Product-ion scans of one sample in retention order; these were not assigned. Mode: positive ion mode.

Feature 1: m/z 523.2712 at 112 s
104.107 248
105.110 67
125.000 59
184.073 999
185.076 325
340.294 73
505.351 695
521.698 75

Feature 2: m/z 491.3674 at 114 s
165.031 22
183.041 33
211.131 64
229.003 102
239.163 42
275.195 22
303.232 17
379.107 14
435.168 316
474.365 14
491.373 999

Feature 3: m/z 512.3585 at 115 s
104.105 14
184.073 207
185.075 76
186.078 54
327.201 19
413.393 10
417.382 15
431.391 44
441.379 52
459.384 89
477.396 146
494.354 59
495.407 234
512.364 999

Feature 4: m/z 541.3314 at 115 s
129.055 55
219.174 137
245.227 52
263.236 98
281.247 280
299.260 108
317.269 160
345.276 47
459.426 54
469.412 75
470.399 73
483.378 67
487.416 116
504.348 59
505.430 652
506.429 251
523.437 999
524.435 195

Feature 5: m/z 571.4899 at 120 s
89.060 149
133.085 285
134.089 83
177.112 176
178.114 74
371.229 805
372.233 999
512.279 68
513.369 74
554.436 314

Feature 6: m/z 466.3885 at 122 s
279.233 143
385.347 67
387.331 44
389.342 158
395.336 100
403.359 798
413.344 792
431.355 929
449.365 999
466.391 883

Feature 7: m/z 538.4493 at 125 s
387.330 73
391.359 68
393.294 55
405.373 64
419.388 51
421.318 47
457.399 49
467.387 215
480.339 102
485.399 297
503.414 999
521.420 898
532.352 76
538.448 392

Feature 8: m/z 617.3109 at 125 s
445.370 115
473.251 238
473.265 99
473.278 240
531.264 243
532.340 999
573.193 98
599.463 183
615.529 118

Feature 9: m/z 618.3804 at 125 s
88.113 282
531.275 26
618.380 999

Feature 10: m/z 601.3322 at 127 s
71.061 152
323.206 11
516.374 8
519.330 12
533.277 12
533.338 16
541.220 19
583.361 14
583.475 8
584.452 8
599.404 10
601.325 999

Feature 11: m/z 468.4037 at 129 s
231.218 49
283.173 88
296.289 62
321.277 52
327.283 234
327.298 117
387.355 57
391.367 167
397.350 204
405.379 97
407.253 65
415.359 999
432.362 101
433.370 956
450.291 73
450.361 61
451.377 518
468.406 822

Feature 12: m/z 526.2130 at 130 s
223.052 58
327.204 125
397.060 50
453.127 189
509.187 999
509.409 108
526.213 125

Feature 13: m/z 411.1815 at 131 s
133.064 465
208.102 27
243.103 46
261.113 73
277.105 37
277.117 47
295.190 19
296.191 19
296.210 19
308.148 26
310.172 445
328.174 61
351.217 143
369.116 22
375.326 29
393.318 37
411.182 999

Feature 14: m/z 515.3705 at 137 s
237.148 9
247.166 114
265.176 195
273.182 134
291.194 59
293.206 13
295.222 8
301.209 9
411.177 10
434.402 9
462.420 11
480.408 10
498.422 21
515.374 999

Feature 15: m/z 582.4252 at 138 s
184.073 290
524.372 999
582.425 245

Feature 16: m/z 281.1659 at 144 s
121.027 42
149.022 497
150.026 729
151.028 999
206.090 72
207.093 174
281.167 294

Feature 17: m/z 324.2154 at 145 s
149.023 509
205.087 250
279.102 24
279.158 496
289.199 43
307.229 44
307.268 63
324.218 999

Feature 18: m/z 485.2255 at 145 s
141.066 17
151.047 21
169.113 22
223.053 92
271.205 31
279.114 65
297.125 36
305.222 38
305.240 36
321.206 25
324.317 40
327.237 17
335.177 24
365.257 36
365.306 25
373.098 66
429.163 231
485.224 999

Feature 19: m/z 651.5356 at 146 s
59.061 79
184.072 147
185.072 40
370.165 17
524.376 40
591.223 16
593.469 8
593.495 21
616.520 16
634.289 27
651.534 999

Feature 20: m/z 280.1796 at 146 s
121.028 47
122.032 40
149.023 989
150.026 999
205.085 54
206.089 162

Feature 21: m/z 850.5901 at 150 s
465.234 121
487.280 84
546.352 521
568.336 60
850.594 999

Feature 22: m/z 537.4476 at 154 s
59.062 36
184.076 8
223.167 21
224.172 12
277.217 124
282.050 9
287.161 14
295.228 81
348.295 12
420.327 8
477.325 11
479.202 23
484.392 13
501.395 9
502.398 38
519.412 37
520.411 120
537.444 999

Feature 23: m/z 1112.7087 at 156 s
475.372 119
476.376 66
518.314 60
546.356 999
547.357 929
637.301 69
638.325 48
659.287 139
660.300 104
973.018 57
973.471 106
1112.698 906

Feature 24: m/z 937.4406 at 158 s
301.142 332
659.289 860
937.444 999

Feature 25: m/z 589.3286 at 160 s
59.062 162
531.277 9
571.422 7
587.446 14
589.330 999

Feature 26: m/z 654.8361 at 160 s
337.025 60
393.088 59
525.182 183
581.244 604
582.249 176
637.307 999
638.312 612

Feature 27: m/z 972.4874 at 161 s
581.245 128
637.307 999
638.310 71
654.334 400
972.485 359

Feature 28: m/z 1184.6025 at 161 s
397.201 52
531.276 999
548.301 133
637.304 92
1184.606 583

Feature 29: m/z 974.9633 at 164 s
581.246 93
637.307 931
638.311 81
654.332 203
659.289 672
660.295 40
966.456 55
974.963 999

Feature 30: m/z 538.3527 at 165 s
104.107 59
119.086 401
184.073 624
355.322 54
379.296 46
387.259 55
391.366 41
401.237 46
485.406 84
503.399 141
503.419 199
520.376 155
521.329 999
521.424 576

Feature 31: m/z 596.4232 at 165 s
137.059 113
403.355 647
468.359 45
543.372 131
543.478 70
561.491 276
578.489 89
579.500 64
596.418 999

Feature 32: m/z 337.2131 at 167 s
59.062 999
279.094 45
337.213 559

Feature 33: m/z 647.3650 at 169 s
59.063 55
117.102 396
369.301 999
513.135 54
527.218 116
553.272 101
587.197 46
587.230 81
587.300 46
587.339 99
587.393 389
591.220 47
603.359 100
603.375 94
615.448 59
615.476 143
629.527 174
630.387 120

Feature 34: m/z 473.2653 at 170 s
59.063 137
85.105 7
88.115 14
288.182 6
301.141 6
305.201 10
306.191 69
413.246 12
413.278 31
429.387 45
473.267 999

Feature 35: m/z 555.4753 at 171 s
59.062 130
301.138 7
328.219 6
420.200 7
421.200 12
495.206 6
520.444 6
538.406 11
538.437 17
553.487 7
555.474 999

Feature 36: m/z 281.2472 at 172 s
122.033 50
149.023 579
150.027 861
151.028 999
206.091 61
207.092 162
245.229 58
263.242 77
281.248 158

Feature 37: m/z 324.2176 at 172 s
149.021 616
205.086 161
279.160 523
324.219 999

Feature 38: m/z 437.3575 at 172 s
59.065 11
88.117 11
217.052 35
256.965 42
261.044 85
377.129 230
377.197 13
378.130 16
392.288 26
395.149 16
402.341 16
419.345 12
419.385 15
420.259 61
420.369 13
420.399 10
435.807 14
437.360 999

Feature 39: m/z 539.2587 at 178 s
104.106 24
107.049 38
131.050 16
131.084 24
141.074 14
159.080 221
175.014 51
184.072 132
185.076 34
224.169 19
231.077 56
253.120 31
468.400 16
483.197 105
504.399 27
521.386 77
522.425 147
539.256 999

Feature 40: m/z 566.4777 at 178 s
104.108 74
184.071 123
237.183 70
251.196 73
251.203 76
269.227 70
343.337 50
449.373 125
477.404 100
495.415 60
495.439 84
510.357 508
513.433 322
521.411 174
531.444 999
549.299 57
549.309 63
549.464 477

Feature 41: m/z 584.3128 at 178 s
131.087 35
159.078 116
175.013 38
231.073 27
253.126 26
483.193 113
539.255 537
549.457 97
567.441 63
567.466 214
584.318 999

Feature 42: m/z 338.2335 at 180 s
59.062 999
60.065 193
60.083 285
149.024 54
226.154 53
320.286 47
321.252 95

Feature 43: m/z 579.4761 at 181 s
59.063 53
301.142 999
561.494 116
579.484 840

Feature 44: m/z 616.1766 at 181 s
263.238 57
264.241 46
265.241 43
281.248 84
282.250 115
299.255 64
300.263 54
317.267 35
318.272 95
319.272 72
557.168 84
563.481 34
581.497 41
581.528 37
598.506 67
598.534 52
599.548 62
616.178 999

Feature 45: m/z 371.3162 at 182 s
59.063 625
88.113 387
102.125 112
111.042 141
129.051 329
166.949 370
186.103 121
241.181 138
250.969 176
259.186 108
266.998 504
268.977 999
281.050 112
310.306 314
353.297 188
354.250 168
354.301 314
355.076 678

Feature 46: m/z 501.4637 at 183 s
59.062 221
111.092 48
223.091 18
237.110 19
279.256 15
301.131 33
301.147 10
321.199 16
365.080 23
375.976 17
417.163 18
420.403 12
441.295 13
457.353 19
484.363 20
501.464 999

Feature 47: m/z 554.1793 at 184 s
207.033 54
223.063 172
267.000 119
281.052 148
297.084 51
355.072 510
371.101 999
420.188 70
537.152 98
554.175 248

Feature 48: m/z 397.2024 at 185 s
55.057 66
59.060 204
83.051 81
111.043 125
119.084 999
133.063 273
135.081 172
173.104 117
199.109 125
207.099 127
235.200 45
263.125 688
269.186 97
296.182 51
365.318 56
379.354 58

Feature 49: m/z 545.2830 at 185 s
183.041 106
228.999 300
321.242 49
379.106 130
435.168 999
545.281 614

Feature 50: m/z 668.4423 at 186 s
59.061 74
608.376 9
668.440 999

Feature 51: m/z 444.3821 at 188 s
59.062 344
185.118 172
309.214 412
310.212 999
323.222 442
324.230 903
324.249 220
363.350 237
381.372 294
384.248 588
395.305 142
395.347 236
408.389 560
409.361 577
409.381 188
427.322 262
427.359 98
427.366 159

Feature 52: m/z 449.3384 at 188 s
59.062 296
104.995 33
171.150 14
243.017 22
315.229 19
367.280 250
389.258 74
389.308 27
405.264 15
414.333 37
449.341 999

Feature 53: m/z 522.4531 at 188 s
104.109 63
184.074 286
223.169 61
279.233 99
349.306 51
363.323 61
391.363 81
451.394 77
469.411 281
481.206 45
486.393 55
487.406 190
487.428 142
504.348 41
504.419 123
505.073 41
505.429 999

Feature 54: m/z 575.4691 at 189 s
59.063 24
149.022 215
150.024 62
205.083 113
206.087 77
279.158 279
280.161 221
297.188 18
297.237 19
389.350 32
403.360 20
423.329 17
461.371 29
475.377 18
521.423 34
539.430 17
557.460 193
575.462 999

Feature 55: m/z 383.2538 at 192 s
301.142 90
323.227 999
341.234 54
383.255 649

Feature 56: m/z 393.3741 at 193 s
57.074 51
69.072 46
149.022 351
150.025 414
151.029 208
168.035 49
169.034 58
280.160 83
333.273 76
352.313 999
375.341 81
375.364 81
376.207 41

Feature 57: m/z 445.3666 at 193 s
307.259 13
309.209 13
310.213 27
311.217 51
323.218 13
323.247 16
324.229 37
325.233 137
329.232 13
351.307 25
367.281 17
384.252 30
385.253 42
385.272 35
427.327 18
428.325 15
428.359 24
445.366 999

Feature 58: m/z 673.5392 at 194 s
329.243 999
367.281 203
389.268 52
673.537 759

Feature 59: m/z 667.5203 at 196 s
301.140 8
309.210 138
323.226 95
327.217 10
383.246 35
607.400 7
607.499 106
649.519 9
665.375 6
667.521 999

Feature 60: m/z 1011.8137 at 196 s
667.520 654
727.536 105
1011.815 999

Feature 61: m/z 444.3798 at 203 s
59.062 232
185.125 56
195.135 46
323.219 88
324.232 507
341.235 45
363.319 62
363.360 62
381.362 256
384.262 153
386.321 64
391.358 127
409.367 108
409.381 64
426.401 76
427.367 93
427.386 132
444.378 999

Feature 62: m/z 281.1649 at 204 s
149.022 551
150.026 904
151.027 999
205.085 50
206.087 67
207.090 178
281.164 277

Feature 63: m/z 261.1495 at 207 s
98.976 999
99.978 621
140.976 228
140.998 842
158.999 217
159.037 97
160.011 145
160.042 388
201.061 598
201.100 109
226.159 58
261.152 619

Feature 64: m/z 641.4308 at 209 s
59.061 70
219.175 999
301.124 48
301.148 175
361.233 661
363.239 101
363.258 52
363.287 131
363.299 52
458.389 59
523.292 147
581.259 144
581.312 88
606.482 45
623.417 69

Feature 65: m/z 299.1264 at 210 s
57.073 50
81.072 99
96.946 98
114.053 51
130.939 660
151.032 70
153.009 82
180.982 58
186.999 999
243.065 235
245.225 149
263.232 124
281.048 64
281.245 408
281.279 48
282.171 64
282.200 48
299.123 743

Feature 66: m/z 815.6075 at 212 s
413.266 999
425.325 164
815.602 691

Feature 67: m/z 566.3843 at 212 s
119.085 311
251.203 75
415.287 76
531.450 74
548.380 82
549.359 999
549.449 86
566.387 697

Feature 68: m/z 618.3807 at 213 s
88.113 150
184.070 13
339.253 25
441.316 9
455.346 10
600.419 14
601.504 8
618.382 999

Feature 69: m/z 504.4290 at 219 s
149.022 51
165.088 40
391.289 75
428.365 999
446.378 515
469.358 92
504.430 645

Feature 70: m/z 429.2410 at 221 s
59.062 39
163.069 12
165.089 250
327.086 13
362.312 14
366.874 14
383.324 32
394.366 45
412.254 14
429.239 999

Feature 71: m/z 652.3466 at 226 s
523.200 90
579.265 129
635.324 999

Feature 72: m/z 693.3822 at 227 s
59.063 33
301.143 37
302.146 41
303.150 16
413.268 72
414.267 127
415.270 113
633.319 7
633.443 7
657.408 6
693.381 999

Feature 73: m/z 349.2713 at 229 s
71.063 16
98.984 8
128.955 14
149.026 8
176.990 8
286.895 13
289.005 12
296.918 36
313.037 8
314.282 21
314.923 15
331.267 14
331.951 28
331.991 9
332.011 17
332.286 13
332.962 8
349.271 999

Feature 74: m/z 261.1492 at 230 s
59.060 45
71.958 80
88.116 77
98.976 999
99.979 216
140.001 218
141.002 245
141.036 70
142.087 56
158.996 203
159.036 198
159.997 275
160.033 184
200.056 50
201.025 56
201.050 117
201.070 64
220.086 70

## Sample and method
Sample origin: Homo sapiens
Sample: time: 1 month; treatment: subcutaneous leptin; clinical group: fatty liver disease (NAFLD); material: serum; method: positive mode QTOF
Dataset: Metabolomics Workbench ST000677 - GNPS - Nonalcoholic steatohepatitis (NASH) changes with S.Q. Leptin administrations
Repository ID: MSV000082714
